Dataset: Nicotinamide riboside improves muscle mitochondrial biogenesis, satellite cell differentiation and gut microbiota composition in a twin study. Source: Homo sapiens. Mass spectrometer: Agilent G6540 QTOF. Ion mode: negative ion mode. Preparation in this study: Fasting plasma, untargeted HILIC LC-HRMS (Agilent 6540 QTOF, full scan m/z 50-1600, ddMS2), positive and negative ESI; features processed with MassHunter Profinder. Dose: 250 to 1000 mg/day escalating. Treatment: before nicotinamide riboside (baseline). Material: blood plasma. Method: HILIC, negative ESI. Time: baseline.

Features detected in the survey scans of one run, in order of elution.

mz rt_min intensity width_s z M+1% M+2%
957.004 2.49 1.2e3 75 - - -
893.003 2.49 1.2e3 17 - - -
418.990 2.50 2.1e3 10 - - -
518.995 2.50 2.1e3 54 - - -
336.991 2.50 2.0e3 46 - - -
534.995 2.50 1.9e3 33 - - -
424.991 2.50 1.8e3 21 - - -
644.996 2.50 1.8e3 30 - - -
672.996 2.50 1.8e3 38 - - -
378.995 2.50 1.7e3 23 - - -
660.995 2.50 1.6e3 48 - - -
608.995 2.50 1.6e3 26 - - -
752.999 2.50 1.5e3 67 - - -
278.991 2.50 1.4e3 21 - - -
764.995 2.50 1.3e3 9 - - -
905.003 2.50 1.2e3 35 - - -
282.995 2.50 1.2e3 7 - - -
945.006 2.50 1.2e3 7 - - -
134.865 2.50 1.2e3 59 - - -
316.992 2.51 2.0e3 15 - - -
362.992 2.51 1.9e3 30 - - -
714.999 2.51 1.8e3 61 - - -
336.988 2.51 1.8e3 4 - - -
698.998 2.51 1.6e3 32 - - -
524.992 2.51 1.6e3 37 - - -
618.996 2.51 1.6e3 23 - - -
857.001 2.51 1.4e3 50 - - -
903.002 2.51 1.2e3 67 - - -
865.001 2.51 1.2e3 39 - - -
420.994 2.52 2.1e3 36 - - -
366.994 2.52 2.0e3 4 - - -
558.993 2.52 1.9e3 56 - - -
352.989 2.52 1.8e3 18 - - -
462.993 2.52 1.7e3 73 - - -
492.994 2.52 1.7e3 71 - - -
348.993 2.52 1.7e3 15 - - -
595.001 2.52 1.7e3 8 - - -
855.002 2.52 1.6e3 61 - - -
785.001 2.52 1.6e3 70 - - -
798.997 2.52 1.3e3 30 - - -
